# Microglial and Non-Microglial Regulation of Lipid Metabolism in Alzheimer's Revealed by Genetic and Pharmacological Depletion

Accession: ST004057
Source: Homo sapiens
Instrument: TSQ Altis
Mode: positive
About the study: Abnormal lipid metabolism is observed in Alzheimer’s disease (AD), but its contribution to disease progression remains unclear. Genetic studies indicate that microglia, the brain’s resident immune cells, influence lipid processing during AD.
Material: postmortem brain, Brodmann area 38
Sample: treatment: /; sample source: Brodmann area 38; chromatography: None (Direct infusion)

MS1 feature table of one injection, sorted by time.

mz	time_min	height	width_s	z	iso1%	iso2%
869.0	5.89	2.2e5	6	-	-	-
828.0	5.91	3.8e5	20	-	-	-
901.4	5.91	3.7e5	13	-	-	-
974.8	5.91	2.9e5	26	-	-	-
602.3	5.91	2.9e5	5	-	-	-
838.1	5.91	2.8e5	4	-	-	-
943.0	5.91	2.5e5	7	-	-	-
618.0	5.92	3.9e5	4	-	-	-
927.5	5.92	3.9e5	16	-	-	-
984.5	5.92	3.5e5	16	-	-	-
941.5	5.92	3.4e5	27	-	-	-
920.0	5.92	2.9e5	22	-	-	-
983.6	5.92	2.6e5	34	-	-	-
873.8	5.93	3.8e5	32	-	-	-
966.2	5.93	3.5e5	18	-	-	-
996.8	5.93	3.5e5	11	-	-	-
889.9	5.93	3.3e5	13	-	-	-
950.9	5.93	3.0e5	6	-	-	-
907.3	5.93	2.9e5	23	-	-	-
667.5	5.95	3.9e5	9	-	-	-
893.9	5.95	3.2e5	12	-	-	-
882.7	5.95	3.1e5	13	-	-	-
949.2	5.95	3.1e5	6	-	-	-
981.7	5.95	2.9e5	26	-	-	-
992.2	5.95	2.7e5	18	-	-	-
888.2	5.95	2.2e5	9	-	-	-
971.9	5.96	3.8e5	55	-	-	-
825.8	5.96	3.8e5	6	-	-	-
964.5	5.96	3.8e5	30	-	-	-
891.7	5.96	3.6e5	66	1	76	-
866.2	5.96	3.2e5	18	-	-	-
979.9	5.96	3.0e5	9	1	95	-
716.3	5.97	3.3e5	10	-	-	-
875.4	5.97	3.1e5	42	-	-	-
960.7	5.99	3.7e5	33	-	-	-
942.1	5.99	3.7e5	20	-	-	-
921.2	5.99	3.5e5	10	-	-	-
869.5	5.99	3.5e5	12	-	-	-
954.2	5.99	3.0e5	18	1	93	-
983.0	5.99	2.6e5	10	-	-	-
717.4	6.00	3.9e5	19	-	-	-
854.3	6.00	3.7e5	10	-	-	-
732.0	6.00	3.6e5	18	-	-	-
978.4	6.00	3.3e5	43	-	-	-
911.7	6.00	3.2e5	13	-	-	-
905.2	6.00	2.8e5	10	-	-	-
939.8	6.00	2.7e5	23	-	-	-
892.1	6.00	2.3e5	5	-	-	-
953.7	6.01	3.5e5	21	-	-	-
602.4	6.01	3.0e5	5	-	-	-
898.9	6.03	4.1e5	38	-	-	-
924.6	6.03	4.0e5	343	-	-	-
972.1	6.03	3.4e5	12	-	-	-
936.1	6.03	2.8e5	11	-	-	-
898.1	6.04	3.9e5	10	-	-	-
727.4	6.04	3.5e5	4	-	-	-
836.9	6.05	3.9e5	8	-	-	-
904.4	6.05	3.4e5	30	-	-	-
958.4	6.05	3.1e5	19	-	-	-
967.2	6.07	3.0e5	4	-	-	-
922.0	6.08	3.8e5	13	-	-	-
993.9	6.08	3.7e5	18	1	73	-
986.5	6.08	3.6e5	18	-	-	-
990.9	6.08	3.5e5	31	-	-	-
624.3	6.09	4.0e5	59	-	-	-
993.7	6.09	3.8e5	21	1	70	-
951.9	6.09	3.3e5	18	-	-	-
886.4	6.09	3.2e5	6	-	-	-
900.7	6.11	4.0e5	44	-	-	-
923.8	6.11	3.3e5	20	-	-	-
933.9	6.11	3.1e5	6	-	-	-
864.4	6.11	3.0e5	6	-	-	-
683.8	6.12	4.0e5	4	-	-	-
744.4	6.12	3.9e5	10	-	-	-
912.0	6.12	2.8e5	5	-	-	-
731.1	6.13	3.6e5	6	-	-	-
937.9	6.13	3.1e5	34	-	-	-
981.9	6.13	2.7e5	6	-	-	-
950.8	6.15	4.0e5	5	-	-	-
913.3	6.16	3.6e5	8	-	-	-
953.3	6.16	3.6e5	32	-	-	-
886.8	6.16	3.3e5	25	-	-	-
869.0	6.17	3.4e5	9	-	-	-
908.0	6.17	3.1e5	3	-	-	-
974.4	6.17	2.9e5	12	-	-	-
927.7	6.19	4.1e5	15	-	-	-
826.2	6.19	3.7e5	18	-	-	-
870.2	6.19	3.4e5	3	-	-	-
960.7	6.19	3.1e5	21	-	-	-
922.5	6.20	4.1e5	34	-	-	-
971.8	6.20	4.0e5	12	-	-	-
685.4	6.20	3.7e5	16	-	-	-
911.6	6.20	3.5e5	65	-	-	-
954.2	6.20	3.3e5	24	-	-	-
882.8	6.20	3.1e5	14	-	-	-
988.0	6.20	2.9e5	19	-	-	-
905.0	6.20	2.7e5	11	-	-	-
924.3	6.20	2.5e5	6	-	-	-
978.0	6.20	2.2e5	14	-	-	-
900.2	6.21	4.0e5	6	-	-	-
879.0	6.21	3.9e5	18	-	-	-
862.1	6.21	3.5e5	28	-	-	-
981.5	6.21	3.3e5	24	-	-	-
878.1	6.21	3.2e5	14	-	-	-
963.6	6.21	3.0e5	28	-	-	-
966.5	6.23	4.0e5	18	-	-	-
988.8	6.23	3.1e5	11	1	98	-
987.5	6.23	3.1e5	34	-	-	-
975.6	6.23	3.0e5	21	-	-	-
952.9	6.23	3.0e5	10	-	-	-
881.8	6.23	2.5e5	8	-	-	-
829.2	6.24	3.8e5	11	-	-	-
729.5	6.24	3.8e5	22	-	-	-
975.1	6.24	3.8e5	15	-	-	-
717.0	6.24	3.6e5	10	-	-	-
968.9	6.24	3.5e5	6	-	-	-
876.1	6.24	2.7e5	19	-	-	-
705.8	6.25	3.9e5	9	-	-	-
727.7	6.25	3.8e5	14	-	-	-
916.5	6.25	3.7e5	5	-	-	-
672.2	6.25	3.1e5	13	-	-	-
608.5	6.27	3.8e5	8	-	-	-
886.2	6.27	3.5e5	30	1	82	-
877.9	6.27	3.4e5	16	-	-	-
892.7	6.27	3.3e5	59	-	-	-
955.9	6.27	3.3e5	30	-	-	-
985.1	6.27	3.3e5	11	-	-	-
880.2	6.27	3.2e5	25	-	-	-
968.1	6.27	3.1e5	11	-	-	-
677.2	6.27	3.0e5	7	-	-	-
855.0	6.28	4.1e5	13	-	-	-
936.6	6.28	3.7e5	10	-	-	-
892.9	6.28	3.4e5	23	-	-	-
844.2	6.28	2.4e5	5	-	-	-
896.5	6.29	3.8e5	55	-	-	-
905.9	6.29	3.1e5	10	-	-	-
844.9	6.31	4.0e5	6	-	-	-
983.4	6.31	3.3e5	26	-	-	-
915.4	6.32	4.0e5	7	-	-	-
956.9	6.32	3.8e5	50	1	77	-
932.5	6.32	3.7e5	6	-	-	-
918.0	6.32	3.5e5	48	-	-	-
898.1	6.32	3.4e5	11	-	-	-
968.5	6.32	3.2e5	32	-	-	-
856.1	6.32	3.0e5	7	-	-	-
888.3	6.32	3.0e5	14	-	-	-
635.0	6.33	4.0e5	8	-	-	-
811.8	6.33	3.7e5	10	-	-	-
920.1	6.33	3.4e5	16	-	-	-
623.0	6.33	3.1e5	6	-	-	-
940.1	6.33	2.8e5	5	-	-	-
952.1	6.33	2.8e5	10	-	-	-
910.3	6.33	2.7e5	18	-	-	-
856.6	6.35	4.0e5	22	-	-	-
944.1	6.35	3.8e5	17	-	-	-
955.0	6.35	3.1e5	22	-	-	-
895.9	6.35	3.0e5	24	-	-	-
963.9	6.35	2.9e5	18	-	-	-
970.2	6.35	2.6e5	10	-	-	-
884.3	6.36	3.6e5	12	-	-	-
989.3	6.36	3.4e5	7	-	-	-
979.0	6.36	3.4e5	10	-	-	-
729.5	6.37	4.0e5	5	-	-	-
688.0	6.37	3.6e5	14	-	-	-
996.9	6.37	3.3e5	28	-	-	-
986.0	6.37	3.3e5	18	-	-	-
961.0	6.37	3.0e5	13	-	-	-
936.1	6.37	2.9e5	19	-	-	-
696.7	6.39	4.0e5	10	-	-	-
901.3	6.39	3.7e5	23	-	-	-
744.3	6.40	3.6e5	13	-	-	-
940.5	6.40	3.3e5	22	-	-	-
968.1	6.40	2.9e5	3	1	88	-
878.1	6.41	3.9e5	18	-	-	-
934.8	6.41	3.7e5	17	-	-	-
874.3	6.41	3.3e5	9	-	-	-
970.6	6.41	3.0e5	7	-	-	-
885.7	6.43	3.6e5	35	-	-	-
976.4	6.43	3.3e5	36	-	-	-
966.1	6.43	3.1e5	17	-	-	-
904.0	6.44	3.3e5	11	-	-	-
959.2	6.44	3.3e5	45	-	-	-
981.8	6.44	3.0e5	13	1	92	-
973.0	6.44	2.9e5	26	-	-	-
859.4	6.45	4.1e5	17	-	-	-
727.7	6.45	4.0e5	22	-	-	-
810.0	6.45	3.9e5	6	-	-	-
978.6	6.45	3.7e5	37	-	-	-
887.2	6.45	3.1e5	29	-	-	-
933.6	6.45	3.0e5	8	-	-	-
990.5	6.45	3.0e5	16	-	-	-
939.5	6.45	3.0e5	22	-	-	-
855.3	6.45	2.5e5	6	-	-	-
717.5	6.47	4.1e5	5	-	-	-
637.8	6.47	3.6e5	12	-	-	-
941.5	6.47	3.3e5	38	-	-	-
727.3	6.48	4.1e5	26	-	-	-
918.5	6.48	3.6e5	27	-	-	-
922.1	6.48	3.5e5	10	-	-	-
893.4	6.48	3.0e5	42	-	-	-
